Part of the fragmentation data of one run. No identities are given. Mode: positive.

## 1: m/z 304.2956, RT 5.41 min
55.045 | 0.41
91.055 | 1.00
112.924 | 0.35
127.002 | 0.12
128.061 | 0.35
132.083 | 0.37
133.064 | 0.36
134.919 | 0.36
146.996 | 0.15
147.109 | 0.31
150.997 | 0.31
161.078 | 0.25
162.044 | 0.28
163.100 | 0.17
173.101 | 0.23
176.943 | 0.31
201.988 | 0.26
204.064 | 0.30
207.000 | 0.44
209.067 | 0.23
211.961 | 0.13
212.236 | 0.80
213.241 | 0.75
216.989 | 0.40
229.137 | 0.37
242.031 | 0.25
254.956 | 0.37
272.226 | 0.20
275.156 | 0.26
277.181 | 0.26
286.823 | 0.09
289.157 | 0.30
302.293 | 0.17

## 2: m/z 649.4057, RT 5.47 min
103.931 | 0.42
134.065 | 0.46
139.070 | 0.35
142.999 | 0.34
174.852 | 0.46
192.017 | 0.33
219.106 | 0.43
252.127 | 0.33
277.056 | 0.28
300.024 | 0.53
307.140 | 0.29
324.882 | 0.46
333.292 | 0.26
333.884 | 0.51
359.031 | 0.37
366.297 | 0.31
400.813 | 0.46
405.124 | 0.32
429.014 | 0.40
431.024 | 0.29
435.133 | 0.31
437.191 | 1.00
438.890 | 0.36
445.289 | 0.29
498.954 | 0.30
518.839 | 0.29
521.181 | 0.34
538.675 | 0.40
561.359 | 0.31
601.401 | 0.38
603.423 | 0.63
604.402 | 0.55
605.386 | 0.28
605.905 | 0.26
629.590 | 0.27
637.199 | 0.29

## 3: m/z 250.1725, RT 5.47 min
58.939 | 0.36
98.976 | 1.00
133.076 | 0.31
135.088 | 0.29
140.917 | 0.18
153.890 | 0.15
156.078 | 0.25
161.058 | 0.22
163.001 | 0.38
185.921 | 0.34
198.934 | 0.36
205.030 | 0.16
213.015 | 0.40
234.127 | 0.28

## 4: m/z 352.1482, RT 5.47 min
111.054 | 0.44
126.902 | 0.54
131.100 | 0.39
133.070 | 1.00
148.075 | 0.46
149.060 | 0.41
161.035 | 0.39
187.030 | 0.35
194.096 | 0.33
216.091 | 0.49
230.114 | 0.51
240.137 | 0.44
247.121 | 0.38
247.878 | 0.45
264.095 | 0.48
275.108 | 0.56
280.089 | 0.39
286.090 | 0.55
290.110 | 0.64
291.087 | 0.39
292.089 | 0.41
293.101 | 0.34
294.114 | 0.71
304.097 | 0.66
305.058 | 0.32
305.117 | 0.39
307.720 | 0.41
308.120 | 0.39
310.972 | 0.29
318.081 | 0.35
320.136 | 0.29
321.091 | 0.30
323.114 | 0.38
331.133 | 0.53
336.128 | 0.36
337.125 | 0.47

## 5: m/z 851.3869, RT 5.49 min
185.021 | 0.08
193.082 | 0.07
195.084 | 0.09
201.113 | 0.07
244.994 | 0.14
263.131 | 0.09
275.094 | 0.10
302.134 | 0.08
303.110 | 0.10
318.929 | 0.07
333.004 | 0.10
335.785 | 0.08
358.899 | 0.12
369.427 | 0.09
385.774 | 0.07
408.995 | 0.10
430.078 | 0.07
435.166 | 0.10
436.179 | 0.10
437.196 | 1.00
438.192 | 0.33
439.199 | 0.16
440.192 | 0.06
441.295 | 0.08
442.228 | 0.09
447.934 | 0.09
475.057 | 0.08
489.943 | 0.10
565.430 | 0.06
583.144 | 0.10
672.693 | 0.08
672.976 | 0.10
675.985 | 0.07
740.018 | 0.09
793.021 | 0.07
808.951 | 0.07

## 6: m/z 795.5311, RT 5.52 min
227.957 | 0.22
246.932 | 0.29
286.975 | 0.08
317.196 | 0.24
323.154 | 0.23
361.239 | 0.19
363.130 | 0.24
377.275 | 0.22
379.804 | 0.08
382.828 | 0.15
403.094 | 0.25
435.169 | 0.29
437.181 | 0.19
437.214 | 0.23
447.036 | 0.17
447.247 | 0.17
480.751 | 0.16
486.130 | 0.20
505.339 | 0.12
511.123 | 0.20
544.680 | 0.18
557.863 | 0.21
574.176 | 0.16
588.940 | 0.15
596.329 | 0.17
646.576 | 0.19
649.231 | 0.13
662.949 | 0.19
690.195 | 0.17
696.967 | 0.19
703.314 | 0.17
749.462 | 0.15
787.346 | 0.21
791.608 | 0.28
793.805 | 0.21
795.535 | 1.00

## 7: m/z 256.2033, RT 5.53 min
53.036 | 0.10
71.903 | 0.13
97.949 | 0.05
122.039 | 0.12
122.105 | 0.16
129.068 | 0.12
154.060 | 0.10
156.081 | 0.11
157.086 | 0.10
159.121 | 0.10
165.903 | 0.11
167.066 | 0.10
169.089 | 0.13
170.089 | 0.16
171.067 | 0.09
171.104 | 0.44
172.113 | 0.23
173.117 | 0.14
184.111 | 0.25
185.115 | 0.10
197.041 | 0.14
198.129 | 0.10
200.134 | 0.14
220.040 | 0.11
224.127 | 0.03
230.949 | 0.17
256.205 | 1.00

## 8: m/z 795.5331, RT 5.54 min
137.074 | 1.00
194.207 | 0.59
234.175 | 0.76
288.190 | 0.39
308.785 | 0.47
324.154 | 0.51
331.107 | 0.44
343.137 | 0.59
354.088 | 0.51
366.952 | 0.68
369.148 | 0.92
375.141 | 0.44
388.853 | 0.41
437.173 | 0.44
452.825 | 0.59
453.105 | 0.46
461.259 | 0.83
465.110 | 0.41
469.347 | 0.81
471.769 | 0.42
499.834 | 0.76
502.967 | 0.58
516.158 | 0.46
573.433 | 0.66
599.069 | 0.75
624.008 | 0.47
625.216 | 0.46
625.759 | 0.41
648.339 | 0.44
652.349 | 0.59
664.750 | 0.70
672.795 | 0.53
721.857 | 0.46
763.411 | 0.49
768.959 | 0.70
792.993 | 0.68

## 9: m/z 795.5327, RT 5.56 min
107.969 | 0.11
133.062 | 0.09
133.977 | 0.07
146.073 | 0.08
201.087 | 0.07
250.180 | 0.08
262.951 | 0.06
294.950 | 0.08
317.215 | 0.06
325.205 | 0.06
326.139 | 0.07
333.008 | 0.08
335.807 | 0.06
354.085 | 0.07
375.874 | 0.10
391.196 | 0.08
407.057 | 0.07
414.261 | 0.10
417.967 | 0.07
437.149 | 0.07
440.046 | 0.06
460.973 | 0.06
466.201 | 0.08
472.886 | 0.07
489.657 | 0.08
506.240 | 0.06
513.828 | 0.08
548.656 | 0.08
574.750 | 0.11
582.755 | 0.10
602.758 | 0.06
609.953 | 0.07
654.741 | 0.07
685.421 | 0.07
691.573 | 0.07
795.542 | 1.00

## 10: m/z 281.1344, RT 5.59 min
105.070 | 0.21
107.971 | 0.19
117.060 | 0.22
120.085 | 0.28
131.045 | 0.31
131.086 | 0.08
132.901 | 0.19
133.069 | 0.16
146.974 | 0.23
149.132 | 0.21
150.084 | 0.16
153.118 | 0.15
154.075 | 0.17
156.080 | 0.23
158.058 | 0.16
158.203 | 0.28
167.069 | 0.08
167.087 | 0.21
172.115 | 0.17
183.907 | 0.24
194.093 | 0.17
195.068 | 0.20
196.033 | 0.28
201.050 | 0.06
212.155 | 0.19
212.843 | 0.13
216.059 | 0.23
219.174 | 0.35
243.051 | 0.17
244.057 | 0.42
249.133 | 0.22
263.031 | 0.21
264.064 | 1.00
265.066 | 0.26
279.146 | 0.20

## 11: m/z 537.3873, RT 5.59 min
74.894 | 0.44
168.037 | 0.38
213.087 | 0.42
241.078 | 0.28
264.049 | 0.45
274.866 | 0.20
279.888 | 0.44
285.147 | 0.30
286.176 | 0.34
311.038 | 0.52
350.860 | 0.32
352.184 | 0.31
354.141 | 0.15
397.246 | 0.22
407.731 | 0.25
407.788 | 0.11
408.137 | 0.39
440.473 | 0.05
455.442 | 0.53
473.453 | 0.44
477.241 | 0.34
477.271 | 0.38
478.167 | 0.29
478.198 | 0.28
520.322 | 0.31
523.928 | 0.23
534.326 | 0.46
535.352 | 0.44
537.393 | 1.00

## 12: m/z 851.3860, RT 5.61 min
135.007 | 0.11
139.928 | 0.08
260.301 | 0.08
267.853 | 0.10
303.117 | 0.13
375.881 | 0.08
397.254 | 0.07
397.924 | 0.08
398.254 | 0.08
413.224 | 0.08
415.249 | 0.10
419.983 | 0.08
426.309 | 0.08
434.107 | 0.07
437.192 | 1.00
438.198 | 0.19
438.313 | 0.11
439.196 | 0.14
478.244 | 0.08
479.212 | 0.09
479.291 | 0.08
482.018 | 0.07
493.217 | 0.08
551.017 | 0.07
562.301 | 0.07
578.970 | 0.09
589.394 | 0.08
629.039 | 0.08
630.883 | 0.10
654.353 | 0.10
656.182 | 0.08
682.063 | 0.07
724.694 | 0.10
808.543 | 0.08
809.086 | 0.09
849.080 | 0.08

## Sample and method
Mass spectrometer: maXis
Preparation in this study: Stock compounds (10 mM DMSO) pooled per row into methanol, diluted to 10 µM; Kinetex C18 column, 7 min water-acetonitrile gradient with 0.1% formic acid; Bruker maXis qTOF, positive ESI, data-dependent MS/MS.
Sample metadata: extract: methanol; dose: 10 µM; run type: standard
Project: NIH Pharmacologically Active Library
MassIVE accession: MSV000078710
